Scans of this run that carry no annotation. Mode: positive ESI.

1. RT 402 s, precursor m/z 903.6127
x = [184.075, 217.150, 219.171, 524.277, 534.274, 535.282, 560.300, 561.307, 687.392, 760.586, 761.586, 817.550, 843.532, 843.576, 859.593, 861.576, 886.501, 903.625]
i = [9, 8, 30, 26, 14, 16, 9, 8, 9, 20, 22, 45, 11, 100, 87, 48, 19, 71]

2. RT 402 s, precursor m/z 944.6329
x = [756.554, 760.582, 760.611, 780.051, 782.571, 782.588, 784.565, 784.601, 784.642, 800.513, 873.677, 873.703, 882.544, 884.560, 891.683, 891.708, 891.736, 900.579]
i = [75, 75, 10, 30, 10, 30, 87, 66, 31, 21, 64, 97, 22, 11, 27, 100, 33, 33]

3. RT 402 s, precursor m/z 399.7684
x = [86.097, 163.013, 295.192, 313.201, 319.188, 321.210, 339.220, 399.769]
i = [3, 6, 10, 11, 3, 100, 26, 35]

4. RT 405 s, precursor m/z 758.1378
x = [184.074, 369.353, 370.355, 756.133]
i = [100, 15, 17, 4]

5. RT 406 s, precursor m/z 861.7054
x = [184.073, 760.582, 817.541]
i = [24, 100, 8]

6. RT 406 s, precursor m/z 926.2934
x = [281.050, 341.019, 342.017, 343.018, 355.070, 356.071, 357.068, 371.100, 372.102, 373.098, 429.086, 430.088, 431.085, 445.120, 446.122, 447.118, 505.104, 891.226]
i = [23, 27, 12, 15, 83, 43, 56, 92, 37, 61, 54, 41, 50, 43, 30, 44, 17, 100]

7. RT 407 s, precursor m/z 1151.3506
x = [184.075, 723.500, 759.542, 760.581, 761.579, 761.630, 762.589, 782.569, 783.569, 786.592, 787.590, 1151.357]
i = [7, 4, 4, 100, 40, 4, 5, 59, 17, 9, 4, 83]

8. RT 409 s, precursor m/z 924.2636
x = [223.062, 267.000, 281.051, 297.083, 299.060, 341.018, 355.070, 359.028, 371.101, 415.037, 429.088, 445.119, 503.106, 519.134, 577.124, 651.139, 889.230, 924.261]
i = [2, 1, 4, 1, 1, 5, 18, 1, 19, 1, 15, 11, 3, 2, 1, 1, 10, 100]

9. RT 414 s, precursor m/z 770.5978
x = [184.073, 331.191, 349.202, 367.212, 367.335, 369.351, 370.355, 717.546, 735.553, 770.599]
i = [14, 1, 2, 1, 1, 38, 1, 2, 3, 100]

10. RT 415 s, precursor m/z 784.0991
x = [184.073, 185.074, 369.354, 760.576, 761.585, 762.605, 763.604, 764.603, 764.627, 765.627]
i = [100, 5, 16, 5, 6, 10, 3, 7, 3, 5]

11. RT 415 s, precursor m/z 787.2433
x = [86.098, 125.001, 184.074, 185.076, 785.073]
i = [3, 7, 100, 23, 8]

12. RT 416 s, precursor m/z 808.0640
x = [184.074, 185.076, 625.513, 749.504, 786.596, 787.601, 788.603]
i = [43, 5, 6, 7, 87, 100, 40]

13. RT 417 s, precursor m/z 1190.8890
x = [184.074, 774.596, 786.596, 787.601, 808.577, 809.582, 810.599, 1190.880]
i = [7, 3, 100, 28, 52, 27, 29, 59]

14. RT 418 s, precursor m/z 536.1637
x = [147.066, 149.046, 221.085, 223.063, 265.022, 281.052, 299.062, 326.966, 341.019, 344.972, 415.036, 503.107, 519.136, 536.163]
i = [5, 4, 4, 3, 2, 64, 15, 10, 8, 3, 21, 32, 25, 100]

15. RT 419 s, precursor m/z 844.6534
x = [184.073, 786.597, 844.651]
i = [11, 100, 19]

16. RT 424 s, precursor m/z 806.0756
x = [184.072, 369.352, 443.262, 502.330, 503.315, 506.362, 507.352, 603.528, 663.433, 664.279, 665.951, 746.597, 747.606, 748.584, 786.606, 788.634, 798.624, 806.070]
i = [9, 2, 1, 8, 2, 4, 3, 3, 3, 2, 1, 1, 20, 2, 4, 2, 1, 100]

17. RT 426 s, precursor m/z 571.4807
x = [59.062, 59.066, 147.117, 252.269, 264.271, 369.362, 370.254, 370.358, 413.267, 554.427, 571.482]
i = [6, 8, 2, 7, 40, 7, 6, 22, 17, 7, 100]

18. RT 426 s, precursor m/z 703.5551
x = [135.118, 147.116, 161.136, 163.113, 184.075, 233.226, 299.202, 313.284, 317.212, 335.211, 369.352, 370.357, 371.358, 383.329, 562.512, 685.550, 686.372, 686.551]
i = [3, 4, 5, 3, 41, 5, 5, 5, 7, 4, 100, 13, 5, 6, 3, 17, 5, 6]

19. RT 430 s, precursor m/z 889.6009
x = [163.112, 219.174, 307.119, 362.171, 363.178, 524.276, 525.283, 564.346, 580.336, 581.343, 630.314, 686.379, 687.382, 742.440, 743.447, 798.501, 799.509, 889.603]
i = [4, 48, 4, 9, 6, 9, 5, 8, 4, 10, 4, 20, 4, 16, 18, 8, 100, 74]

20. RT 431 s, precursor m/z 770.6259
x = [184.073, 317.211, 335.220, 369.351, 603.478, 685.545, 703.562, 717.564, 735.568, 753.548, 762.594]
i = [12, 5, 7, 100, 4, 5, 9, 4, 4, 4, 4]

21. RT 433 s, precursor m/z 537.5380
x = [253.271, 264.268, 265.272, 266.277, 267.276, 267.284, 281.300, 282.053, 282.277, 283.278, 284.278, 299.301, 327.963, 369.353, 504.117, 519.518, 520.139, 537.531]
i = [4, 8, 20, 16, 3, 3, 2, 5, 17, 3, 3, 7, 4, 2, 3, 6, 5, 100]

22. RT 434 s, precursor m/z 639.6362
x = [88.113, 264.270, 279.117, 282.279, 369.348, 370.350, 454.128, 509.186, 510.184, 510.274, 534.523, 552.537, 566.246, 566.268, 566.335, 622.312, 622.401, 639.635]
i = [41, 7, 2, 2, 7, 13, 3, 5, 8, 2, 23, 12, 4, 2, 3, 47, 10, 100]

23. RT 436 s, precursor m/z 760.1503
x = [125.001, 184.074, 185.078, 369.354, 391.209, 579.534]
i = [3, 100, 4, 3, 4, 6]

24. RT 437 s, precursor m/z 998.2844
x = [223.065, 267.000, 281.052, 297.080, 299.061, 341.018, 355.071, 371.101, 415.046, 429.089, 445.119, 503.107, 519.133, 593.144, 725.165, 963.249, 995.038, 998.286]
i = [1, 1, 4, 1, 1, 4, 15, 19, 1, 11, 11, 6, 2, 1, 1, 10, 1, 100]

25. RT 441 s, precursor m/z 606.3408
x = [215.143, 216.146, 223.052, 224.055, 241.062, 271.205, 272.208, 279.115, 280.118, 297.126, 298.127, 335.177, 336.181, 343.085, 344.090, 494.192, 550.253, 604.373]
i = [14, 12, 36, 19, 11, 31, 40, 100, 88, 17, 14, 61, 83, 14, 11, 23, 32, 12]

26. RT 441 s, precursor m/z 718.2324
x = [86.099, 147.117, 184.074, 185.076, 247.246, 331.191, 332.223, 349.191, 350.213, 369.346, 370.356, 506.369, 599.500, 683.527, 700.562, 700.592, 701.543]
i = [4, 7, 100, 8, 7, 11, 13, 8, 8, 83, 24, 10, 7, 40, 17, 17, 33]

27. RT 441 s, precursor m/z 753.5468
x = [161.134, 349.204, 350.204, 361.273, 362.278, 367.194, 368.208, 369.350, 370.354, 385.203, 392.288, 393.295, 612.542, 700.541, 718.543, 735.545, 736.563, 753.556]
i = [2, 2, 1, 3, 3, 7, 1, 19, 16, 22, 2, 2, 2, 2, 1, 1, 1, 100]

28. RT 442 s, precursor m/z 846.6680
x = [184.073, 788.612, 846.657]
i = [10, 100, 42]

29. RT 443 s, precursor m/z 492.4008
x = [60.083, 102.129, 221.118, 222.124, 251.043, 251.056, 307.112, 325.215, 363.171, 419.238, 475.293, 492.398]
i = [3, 100, 5, 4, 4, 3, 13, 3, 31, 17, 30, 29]

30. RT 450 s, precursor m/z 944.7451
x = [369.347, 391.282, 554.449, 573.482, 615.495, 627.456, 631.490, 809.621, 825.585, 827.634, 873.696, 891.698, 891.738, 909.706, 927.622, 927.699, 927.750, 944.744]
i = [9, 5, 5, 4, 14, 6, 4, 5, 4, 9, 8, 20, 4, 32, 4, 6, 4, 100]

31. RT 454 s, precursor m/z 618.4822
x = [135.122, 147.116, 149.137, 189.091, 205.197, 215.185, 219.204, 228.269, 232.133, 243.208, 250.143, 287.273, 313.285, 369.352, 558.465, 559.166, 618.483]
i = [3, 4, 1, 1, 1, 2, 1, 1, 2, 2, 26, 3, 4, 36, 1, 3, 100]

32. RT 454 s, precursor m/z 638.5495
x = [88.113, 147.118, 205.198, 233.224, 251.133, 253.145, 285.260, 311.302, 335.187, 369.348, 509.181, 565.246, 578.459, 603.471, 603.553, 621.305, 621.341, 638.545]
i = [32, 1, 1, 1, 1, 1, 1, 1, 3, 29, 5, 4, 2, 3, 2, 22, 1, 100]

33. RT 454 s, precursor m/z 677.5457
x = [147.116, 175.152, 201.164, 203.181, 219.214, 273.250, 291.198, 309.207, 369.352, 383.320, 383.337, 397.311, 579.519, 617.176, 617.210, 619.496, 660.540, 677.546]
i = [3, 3, 2, 2, 2, 4, 5, 8, 54, 3, 8, 3, 4, 24, 4, 5, 3, 100]

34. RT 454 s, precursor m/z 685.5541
x = [369.352, 383.331, 650.527, 685.557]
i = [11, 100, 3, 34]

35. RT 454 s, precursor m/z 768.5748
x = [147.118, 161.132, 184.071, 273.255, 365.198, 367.337, 369.350, 370.352, 383.365, 397.375, 627.560, 719.559, 733.530, 733.587, 768.564]
i = [1, 1, 1, 1, 1, 2, 38, 1, 5, 2, 1, 12, 1, 3, 100]

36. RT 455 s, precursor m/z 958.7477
x = [183.101, 369.352, 391.288, 551.445, 568.469, 575.464, 575.506, 577.505, 898.630, 905.665, 905.696, 923.694, 923.724, 941.565, 941.691]
i = [15, 100, 6, 34, 48, 3, 13, 6, 6, 5, 5, 7, 4, 3, 4]

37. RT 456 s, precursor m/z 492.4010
x = [88.112, 102.130, 251.045, 307.105, 307.118, 310.721, 363.172, 411.086, 419.232, 475.295, 475.318, 492.398]
i = [3, 100, 19, 5, 11, 6, 56, 5, 28, 38, 4, 33]

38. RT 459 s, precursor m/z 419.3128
x = [57.072, 71.089, 127.149, 149.023, 162.942, 222.014, 251.042, 257.001, 262.259, 274.994, 275.164, 293.176, 359.045, 402.239, 402.250, 402.344, 410.302, 419.312]
i = [14, 6, 13, 46, 7, 7, 5, 9, 4, 7, 6, 6, 4, 11, 9, 11, 34, 100]

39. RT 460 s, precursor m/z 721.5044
x = [59.063, 299.202, 317.212, 353.229, 367.337, 368.339, 369.351, 370.354, 383.326, 384.334, 576.482, 580.533, 668.543, 686.554, 719.196, 721.505]
i = [6, 1, 1, 4, 1, 1, 10, 13, 1, 1, 1, 4, 6, 3, 1, 100]

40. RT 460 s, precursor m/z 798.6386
x = [149.024, 184.072, 243.205, 261.147, 279.160, 335.228, 369.350, 370.355, 391.283, 397.381, 501.354, 645.520, 703.574, 763.583, 780.643, 781.578, 781.608, 798.631]
i = [3, 7, 1, 1, 2, 1, 12, 2, 17, 3, 2, 1, 2, 2, 1, 1, 2, 100]

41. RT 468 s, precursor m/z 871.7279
x = [184.072, 813.680, 871.726]
i = [13, 100, 16]

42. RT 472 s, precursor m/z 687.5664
x = [147.117, 259.244, 301.216, 318.213, 319.227, 369.351, 370.357, 371.355, 669.551, 687.564]
i = [4, 4, 7, 3, 10, 100, 11, 7, 10, 80]

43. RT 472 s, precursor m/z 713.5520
x = [155.087, 309.186, 327.201, 345.210, 367.338, 369.350, 370.356, 371.364, 411.363, 439.352, 678.546, 696.583, 713.556]
i = [2, 3, 19, 58, 3, 28, 23, 2, 5, 2, 3, 2, 100]

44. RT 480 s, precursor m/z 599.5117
x = [59.064, 59.086, 231.098, 231.114, 370.359, 397.376, 564.462, 599.516]
i = [18, 1, 4, 1, 3, 1, 2, 100]

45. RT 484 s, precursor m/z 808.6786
x = [88.113, 184.073, 369.347, 417.336, 625.514, 625.622, 667.601, 726.557, 749.492, 749.616, 778.594, 790.653, 806.078, 808.677]
i = [11, 2, 1, 1, 1, 1, 1, 1, 1, 2, 1, 1, 1, 100]

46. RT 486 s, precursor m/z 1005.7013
x = [199.075, 219.175, 255.138, 311.201, 367.263, 423.325, 658.382, 714.451, 764.425, 820.486, 876.547, 932.613, 988.680, 1005.701]
i = [4, 23, 21, 32, 6, 5, 2, 2, 6, 15, 32, 50, 9, 100]

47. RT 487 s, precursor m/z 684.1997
x = [73.049, 149.044, 207.033, 221.084, 266.999, 281.051, 285.012, 341.018, 355.070, 359.028, 400.985, 429.088, 445.120, 475.006, 489.049, 651.155, 684.203]
i = [1, 1, 1, 4, 2, 3, 1, 13, 11, 3, 2, 28, 2, 2, 1, 1, 100]

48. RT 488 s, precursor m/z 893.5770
x = [184.075, 199.077, 219.175, 255.139, 311.199, 370.360, 652.329, 658.401, 708.371, 743.567, 764.404, 764.435, 820.490, 833.504, 846.664, 858.711, 876.542, 893.581]
i = [8, 19, 55, 12, 4, 2, 6, 3, 4, 4, 5, 13, 20, 3, 7, 3, 31, 100]

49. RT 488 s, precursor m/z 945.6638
x = [217.160, 219.174, 363.177, 524.283, 554.384, 564.339, 576.506, 577.507, 578.525, 686.390, 742.458, 743.450, 782.519, 799.515, 885.533, 892.704, 910.712, 945.672]
i = [5, 28, 4, 5, 5, 8, 8, 5, 6, 6, 9, 13, 5, 29, 6, 11, 19, 100]

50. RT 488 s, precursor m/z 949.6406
x = [199.074, 219.174, 255.137, 311.201, 367.262, 566.352, 602.320, 658.380, 708.352, 714.437, 764.423, 820.488, 876.547, 889.595, 932.607, 932.689, 949.637]
i = [2, 21, 7, 6, 1, 1, 1, 1, 1, 1, 6, 9, 19, 1, 15, 1, 100]

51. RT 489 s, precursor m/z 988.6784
x = [199.072, 219.174, 255.138, 311.200, 367.264, 369.350, 423.329, 577.516, 603.532, 658.386, 764.423, 820.477, 876.546, 928.672, 932.613, 953.690, 953.756, 988.674]
i = [5, 35, 27, 44, 9, 5, 10, 12, 8, 5, 12, 22, 47, 3, 100, 4, 9, 35]

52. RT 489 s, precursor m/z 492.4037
x = [102.129, 107.050, 149.060, 163.109, 167.073, 251.050, 269.151, 307.104, 307.120, 363.167, 363.190, 419.239, 419.354, 475.296, 475.412]
i = [100, 18, 19, 3, 8, 12, 4, 12, 7, 34, 5, 19, 21, 24, 23]

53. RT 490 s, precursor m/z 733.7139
x = [88.114, 364.242, 365.178, 365.211, 369.352, 370.346, 370.359, 381.354, 383.376, 398.378, 477.337, 592.562, 628.604, 629.439, 698.534, 715.580, 716.545, 733.710]
i = [46, 16, 32, 20, 66, 22, 48, 16, 29, 19, 18, 15, 81, 55, 44, 17, 28, 100]

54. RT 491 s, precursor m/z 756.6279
x = [366.136, 369.352, 370.354, 371.363, 387.176, 397.297, 423.314, 577.518, 669.563, 669.594, 679.551, 721.523, 721.560, 721.627, 739.514, 739.613]
i = [4, 63, 20, 13, 4, 4, 6, 100, 9, 4, 4, 4, 8, 3, 7, 3]

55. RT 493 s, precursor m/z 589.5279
x = [59.063, 221.117, 587.611, 589.524]
i = [33, 4, 2, 100]

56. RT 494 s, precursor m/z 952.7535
x = [575.497, 577.500, 599.509, 601.504, 613.494, 619.467, 623.492, 635.444, 637.469, 643.467, 661.482, 725.543, 739.581, 819.648, 892.593, 899.706, 917.714, 952.745]
i = [48, 3, 3, 3, 3, 2, 2, 2, 4, 2, 9, 3, 2, 2, 2, 35, 30, 100]

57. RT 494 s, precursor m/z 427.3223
x = [162.948, 162.957, 180.957, 185.111, 222.022, 264.259, 368.390, 410.410, 416.992, 418.320, 424.320, 427.325]
i = [5, 1, 1, 2, 6, 4, 4, 3, 5, 25, 1, 100]

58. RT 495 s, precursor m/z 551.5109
x = [107.050, 108.054, 149.059, 150.064, 151.066, 167.069, 168.073, 169.074, 420.363, 421.356, 422.362, 477.417, 477.503, 478.420, 534.486, 534.511, 549.864, 551.507]
i = [16, 12, 26, 22, 14, 11, 11, 7, 22, 52, 61, 38, 20, 98, 26, 8, 10, 100]

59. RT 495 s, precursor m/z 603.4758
x = [201.168, 235.132, 243.215, 245.225, 259.243, 283.269, 301.305, 333.164, 369.354, 603.481]
i = [4, 9, 7, 6, 5, 7, 4, 4, 100, 40]

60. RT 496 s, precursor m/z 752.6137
x = [135.118, 147.116, 243.211, 335.225, 369.352, 370.361, 383.367, 397.381, 398.386, 399.393, 453.355, 479.380, 577.517, 694.589, 717.569, 735.377, 752.615]
i = [4, 4, 3, 7, 25, 3, 100, 9, 13, 11, 7, 8, 4, 5, 5, 4, 93]

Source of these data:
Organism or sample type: Rattus norvegicus
Treatment: caloric restriction 40%
Material: plasma
Time: 52 weeks of diet
Feeding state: Fast
Method: reversed phase LC-QTOF
Genotype: low capacity runner
Study: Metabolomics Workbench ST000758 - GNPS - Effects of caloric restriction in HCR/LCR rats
